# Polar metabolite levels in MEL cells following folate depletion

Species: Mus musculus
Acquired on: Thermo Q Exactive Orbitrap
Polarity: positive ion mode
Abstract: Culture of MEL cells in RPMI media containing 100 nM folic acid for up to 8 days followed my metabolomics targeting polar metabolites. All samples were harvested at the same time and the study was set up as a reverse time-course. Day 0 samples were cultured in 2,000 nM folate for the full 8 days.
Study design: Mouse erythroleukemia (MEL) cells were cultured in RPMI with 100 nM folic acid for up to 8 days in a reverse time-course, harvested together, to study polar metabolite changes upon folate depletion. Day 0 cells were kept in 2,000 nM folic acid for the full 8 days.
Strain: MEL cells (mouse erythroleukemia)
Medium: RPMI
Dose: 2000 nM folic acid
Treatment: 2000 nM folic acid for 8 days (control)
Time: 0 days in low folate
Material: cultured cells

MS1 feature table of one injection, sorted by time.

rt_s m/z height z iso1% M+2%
1141 455.864 6.7e5 - - -
1141 865.285 6.2e5 - - -
1141 686.330 6.0e5 - - -
1141 854.294 4.5e5 - - -
1141 761.794 4.5e5 - - -
1141 426.868 4.3e5 - - -
1141 128.905 4.0e5 - - -
1141 801.313 3.4e5 2 131 -
1141 102.974 3.3e5 - - -
1141 938.276 3.3e5 - - -
1141 604.321 2.9e5 - - -
1141 784.744 2.9e5 - - -
1141 234.933 2.8e5 - - -
1141 750.802 2.7e5 - - -
1141 795.738 2.5e5 - - -
1141 887.267 2.2e5 - - -
1141 436.356 1.9e5 2 58 -
1141 862.809 1.9e5 - - -
1141 498.356 1.7e5 - - -
1141 480.821 1.5e5 - - -
1141 467.343 1.4e5 2 48 -
1141 70.315 1.4e5 - - -
1141 261.130 1.1e5 - - -
1141 456.366 1.1e5 - - -
1141 340.909 1.1e5 - - -
1141 418.871 1.0e5 - - -
1141 360.923 1.0e5 - - -
1141 340.860 3.6e5 - - -
1142 128.960 7.9e5 - - -
1142 897.756 7.1e5 - - -
1142 747.829 6.8e5 - - -
1142 398.884 6.7e5 - - -
1142 675.339 6.4e5 - - -
1142 509.850 6.4e5 - - -
1142 770.312 5.4e5 2 74 -
1142 633.348 5.3e5 - - -
1142 579.864 5.2e5 - - -
1142 919.737 4.6e5 - - -
1142 613.338 4.4e5 - - -
1142 624.329 4.1e5 - - -
1142 921.712 3.8e5 - - -
1142 789.818 3.7e5 - - -
1142 593.806 3.7e5 - - -
1142 413.266 3.2e5 - - -
1142 822.744 2.7e5 - - -
1142 308.885 2.6e5 - - -
1142 634.849 2.6e5 - - -
1142 550.869 2.4e5 - - -
1142 666.821 2.3e5 - - -
1142 253.931 2.3e5 - - -
1142 70.754 2.3e5 - - -
1142 529.357 2.2e5 - - -
1142 423.880 2.2e5 - - -
1142 82.088 1.4e5 - - -
1142 80.085 1.3e5 - - -
1142 531.815 1.3e5 - - -
1142 531.329 1.3e5 - - -
1142 251.944 1.3e5 - - -
1142 332.868 1.1e5 - - -
1142 360.891 1.1e5 - - -
1142 524.836 8.9e4 - - -
1143 870.701 6.8e5 - - -
1143 751.773 5.5e5 - - -
1143 637.796 5.3e5 - - -
1143 572.820 5.2e5 - - -
1143 781.302 4.8e5 - - -
1143 814.275 2.6e5 - - -
1143 520.841 2.0e5 - - -
1143 526.831 1.9e5 - - -
1143 77.642 1.5e5 - - -
1143 340.714 1.1e5 - - -
1143 462.877 1.0e5 - - -
1145 442.900 8.0e5 - - -
1145 448.850 7.4e5 - - -
1145 939.748 5.7e5 - - -
1145 699.795 5.1e5 1 53 -
1145 659.776 4.5e5 1 45 -
1145 317.916 4.0e5 - - -
1145 854.794 4.0e5 - - -
1145 528.887 3.6e5 - - -
1145 765.740 3.6e5 - - -
1145 941.719 3.4e5 - - -
1145 876.777 3.1e5 - - -
1145 899.728 3.1e5 - - -
1145 843.302 2.9e5 - - -
1145 657.302 2.7e5 - - -
1145 542.320 2.6e5 - - -
1145 128.965 2.5e5 - - -
1145 380.854 2.3e5 - - -
1145 72.758 2.1e5 - - -
1145 380.849 2.1e5 - - -
1145 509.348 2.0e5 - - -
1145 425.365 1.7e5 - - -
1145 79.646 1.7e5 - - -
1145 70.315 1.6e5 - - -
1145 520.338 1.6e5 - - -
1145 400.903 1.3e5 - - -
1145 394.365 1.0e5 - - -
1145 506.873 3.2e5 - - -
1146 778.828 7.9e5 - - -
1146 740.784 7.3e5 - - -
1146 910.722 7.0e5 - - -
1146 959.756 6.8e5 - - -
1146 593.831 6.3e5 1 43 -
1146 621.855 6.0e5 - - -
1146 128.993 6.0e5 - - -
1146 711.754 5.6e5 - - -
1146 926.784 5.5e5 - - -
1146 739.312 5.1e5 - - -
1146 823.294 4.9e5 - - -
1146 834.285 4.9e5 - - -
1146 783.777 4.8e5 - - -
1146 106.971 4.7e5 - - -
1146 907.275 4.2e5 2 134 -
1146 128.945 4.1e5 - - -
1146 803.285 3.8e5 - - -
1146 360.878 3.7e5 - - -
1146 970.746 3.7e5 - - -
1146 979.765 3.7e5 - - -
1146 827.740 3.5e5 - - -
1146 976.665 3.5e5 - - -
1146 719.303 3.3e5 - - -
1146 761.292 3.3e5 - - -
1146 593.330 3.2e5 - - -
1146 444.873 3.2e5 - - -
1146 359.921 2.3e5 - - -
1146 890.710 2.3e5 - - -
1146 307.896 1.8e5 - - -
1146 159.149 1.8e5 - - -
1146 77.643 1.6e5 - - -
1146 73.195 1.6e5 - - -
1146 80.085 1.6e5 - - -
1146 463.872 1.5e5 - - -
1146 433.882 1.2e5 - - -
1146 88.978 1.1e5 - - -
1146 86.974 1.0e5 - - -
1146 504.849 8.7e4 - - -
1148 705.837 7.6e5 - - -
1148 824.765 7.5e5 - - -
1148 689.773 6.7e5 - - -
1148 517.864 6.7e5 - - -
1148 663.847 6.7e5 - - -
1148 697.320 6.2e5 - - -
1148 477.846 6.2e5 - - -
1148 812.304 5.7e5 2 58 -
1148 644.339 5.5e5 - - -
1148 908.745 5.4e5 - - -
1148 728.321 5.3e5 - - -
1148 274.897 4.4e5 - - -
1148 876.277 4.3e5 - - -
1148 929.759 4.2e5 - - -
1148 781.803 3.9e5 - - -
1148 488.868 3.7e5 - - -
1148 773.755 3.7e5 - - -
1148 717.330 3.5e5 - - -
1148 464.856 3.3e5 - - -
1148 316.920 2.9e5 - - -
1148 571.347 2.9e5 - - -
1148 447.347 2.8e5 - - -
1148 250.948 2.8e5 - - -
1148 677.311 2.6e5 - - -
1148 542.821 2.2e5 - - -
1148 929.258 2.2e5 - - -
1148 591.357 2.1e5 - - -
1148 845.275 2.0e5 - - -
1148 867.256 2.0e5 - - -
1148 446.813 1.8e5 - - -
1148 531.814 1.8e5 - - -
1148 292.920 1.7e5 - - -
1148 82.089 1.5e5 - - -
1148 340.854 1.3e5 - - -
1148 315.906 1.2e5 - - -
1148 261.130 8.8e4 - - -
1149 487.867 7.0e5 - - -
1149 815.747 6.7e5 - - -
1149 837.728 5.8e5 - - -
1149 615.813 5.6e5 - - -
1149 404.886 5.3e5 - - -
1149 549.868 4.9e5 - - -
1149 413.859 4.8e5 - - -
1149 602.348 4.4e5 2 65 -
1149 885.795 4.1e5 - - -
1149 896.284 3.9e5 - - -
1149 949.265 3.7e5 - - -
1149 686.829 3.5e5 - - -
1149 759.320 3.3e5 - - -
1149 510.850 3.2e5 - - -
1149 943.689 2.7e5 - - -
1149 70.754 2.6e5 - - -
1149 70.316 1.6e5 - - -
1149 611.867 1.5e5 - - -
1149 274.786 1.3e5 - - -
1149 478.347 1.0e5 - - -
1149 274.760 8.6e4 - - -
1149 393.863 7.1e5 - - -
1150 739.813 6.1e5 - - -
1150 170.950 5.9e5 - - -
1150 750.301 5.5e5 - - -
1150 625.786 5.3e5 - - -
1150 655.330 4.9e5 - - -
1150 666.321 4.7e5 - - -
1150 708.311 4.3e5 2 66 -
1150 274.922 4.2e5 - - -
1150 274.925 4.1e5 - - -
1150 918.266 3.9e5 - - -
1150 615.311 3.7e5 - - -
1150 795.737 3.1e5 - - -
1150 466.886 3.0e5 - - -
1150 382.904 2.4e5 - - -
1150 500.329 2.2e5 - - -
1150 73.196 2.0e5 - - -
1150 77.642 1.8e5 - - -
1150 783.275 1.7e5 - - -
1150 487.365 1.7e5 - - -
1150 359.896 1.5e5 - - -
1150 275.034 1.3e5 - - -
1150 442.875 1.1e5 - - -
1150 414.269 1.1e5 - - -
1150 400.903 1.1e5 - - -
1150 529.843 9.5e4 - - -
1152 709.782 7.7e5 - - -
1152 594.802 7.6e5 - - -
1152 169.949 7.0e5 - - -
1152 823.796 5.5e5 - - -
1152 835.757 4.5e5 - - -
1152 129.002 4.2e5 - - -
1152 582.339 3.6e5 - - -
1152 656.832 3.3e5 - - -
1152 921.710 2.6e5 - - -
1152 371.882 2.5e5 - - -
1152 537.874 2.0e5 - - -
1152 357.908 1.9e5 - - -
1152 646.312 1.9e5 - - -
1152 235.014 1.5e5 - - -
1152 467.843 1.2e5 - - -
1152 398.840 1.0e5 - - -
1153 625.800 7.7e5 - - -
1153 792.293 5.1e5 - - -
1153 801.312 4.3e5 - - -
1153 805.759 3.7e5 - - -
1153 846.745 3.5e5 - - -
1153 540.348 2.4e5 - - -
1153 75.201 2.0e5 - - -
1153 401.897 1.5e5 - - -
1153 699.768 1.5e5 - - -
1153 531.329 1.3e5 - - -
1153 520.338 1.3e5 - - -
1153 86.974 8.7e4 - - -
1153 275.061 8.2e4 - - -
1154 340.899 1.2e5 - - -
1155 320.904 7.1e5 - - -
1155 465.886 5.4e5 - - -
1155 70.754 2.3e5 - - -
1155 899.728 2.3e5 - - -
1155 519.822 2.3e5 - - -
1155 834.785 2.3e5 - - -
1155 498.830 2.1e5 - - -
1155 845.776 2.1e5 - - -
1155 907.275 2.0e5 - - -
1155 498.356 2.0e5 2 47 -
1155 591.357 2.0e5 - - -
1155 356.913 2.0e5 - - -
1155 84.964 1.9e5 - - -
1155 467.357 1.4e5 - - -
1155 316.188 1.3e5 - - -
1155 710.282 1.2e5 - - -
1155 319.894 1.1e5 - - -
1155 380.854 1.0e5 - - -
1156 128.906 3.0e5 - - -
1156 234.933 2.2e5 - - -
1156 930.728 2.2e5 - - -
1156 436.857 1.2e5 - - -
1156 275.031 1.1e5 - - -
1158 234.908 5.7e5 - - -
1158 128.993 5.6e5 - - -
1158 475.873 3.3e5 - - -
1158 793.764 2.3e5 - - -
1158 128.943 2.3e5 - - -
1158 128.964 2.3e5 - - -
1158 728.821 2.0e5 - - -
1158 730.295 1.8e5 - - -
1158 72.758 1.5e5 - - -
1158 274.886 1.0e5 - - -
1158 440.828 8.1e4 - - -
1158 425.366 7.9e4 - - -
1158 341.051 7.4e4 - - -
1159 128.962 2.3e5 - - -
1159 292.908 2.1e5 - - -
1159 254.932 1.1e5 - - -
1159 340.909 8.9e4 - - -
1159 414.862 7.0e4 - - -
1159 334.865 7.0e4 - - -
1159 418.871 1.2e5 - - -
1159 498.830 9.6e4 - - -
1160 128.960 6.4e5 - - -
1160 531.815 1.5e5 - - -
1160 393.290 1.1e5 - - -
1160 529.357 1.1e5 - - -
1160 319.894 7.4e4 - - -
1162 128.915 4.4e5 - - -
1162 560.357 1.3e5 - - -
1162 272.915 6.1e4 - - -
1162 536.166 5.4e4 - - -
1162 524.837 5.3e4 - - -
1162 286.928 2.0e5 - - -
1162 441.296 5.8e4 - - -
1163 113.107 6.3e5 - - -
1163 378.879 2.4e5 - - -
1163 234.902 1.8e5 - - -
1163 374.857 1.7e5 - - -
1163 550.816 1.6e5 - - -
1163 318.880 1.3e5 - - -
1163 234.823 1.1e5 - - -
1163 546.793 9.2e4 - - -
1163 274.787 8.0e4 - - -
1163 462.877 6.4e4 - - -
1163 296.051 5.7e4 - - -
1163 434.857 5.4e4 - - -
1163 440.879 5.4e4 - - -
1163 444.851 1.7e5 1 25 -
1165 312.907 2.3e5 - - -
1165 572.819 1.5e5 - - -
1165 414.849 1.3e5 - - -
1165 274.890 1.3e5 - - -
1165 226.905 8.8e4 - - -
1165 319.894 8.6e4 - - -
1165 316.905 6.6e4 - - -
1165 340.854 5.8e4 - - -
1165 414.269 5.6e4 - - -
1165 378.905 8.5e4 - - -
1166 186.944 2.8e5 - - -
1166 211.952 8.2e4 - - -
1166 334.865 6.3e4 - - -
1166 261.130 7.2e4 - - -
1167 140.971 5.0e5 - - -
1167 206.943 2.3e5 - - -
1167 128.961 2.2e5 - - -
1167 162.953 2.0e5 - - -
1167 651.825 1.2e5 - - -
1167 684.796 8.0e4 - - -
1167 443.841 6.0e4 - - -
1169 78.956 6.5e5 - - -
1169 484.895 4.3e5 1 12 -
1169 180.964 2.8e5 - - -
1169 168.938 1.6e5 - - -
1169 693.815 1.2e5 - - -
1169 664.791 9.4e4 - - -
1169 838.764 8.4e4 - - -
1169 662.816 8.1e4 - - -
1169 620.824 7.8e4 - - -
1169 609.833 7.3e4 - - -
1169 819.787 7.1e4 - - -
1169 261.121 6.6e4 - - -
1169 421.860 6.3e4 - - -
1169 474.842 5.6e4 - - -
1169 253.923 5.3e4 - - -
1170 226.936 2.1e5 - - -
1172 440.838 5.1e5 - - -
1172 630.784 2.1e5 - - -
1172 162.929 2.0e5 - - -
1172 330.876 1.1e5 - - -
1172 640.834 9.7e4 - - -
1172 798.749 9.4e4 - - -
1172 128.962 9.1e4 - - -
1172 547.833 8.2e4 - - -
1172 122.006 7.2e4 - - -
1172 436.841 6.8e4 - - -
1172 274.926 6.5e4 - - -
1172 151.096 6.4e4 - - -
1172 463.850 5.6e4 - - -
1172 544.857 5.5e4 - - -
1172 401.851 5.4e4 - - -
1173 462.820 7.4e5 1 4 8
1173 418.856 5.9e5 1 5 7
1173 502.813 3.7e5 1 3 -
1173 568.784 3.5e5 - - -
1173 586.820 2.1e5 - - -
1173 670.803 2.0e5 - - -
1173 564.839 1.9e5 - - -
1173 608.802 1.7e5 - - -
1173 648.821 1.6e5 - - -
1173 692.783 1.4e5 - - -
1173 714.766 1.4e5 - - -
1173 652.766 1.3e5 - - -
1173 674.747 1.2e5 - - -
1173 608.776 1.2e5 - - -
1173 166.951 6.5e4 - - -
1173 96.957 5.8e4 - - -
1173 100.112 5.7e4 - - -
1173 626.839 5.6e4 - - -
1173 480.857 3.2e5 1 4 -
1173 546.803 1.6e5 - - -
1175 396.874 3.9e5 1 3 -
1175 542.857 3.7e5 - - -
1175 224.912 3.6e5 - - -
1175 268.902 3.5e5 - - -
1175 502.838 3.2e5 - - -
1175 524.820 2.7e5 - - -
1175 584.758 1.4e5 - - -
1175 374.892 1.1e5 - - -
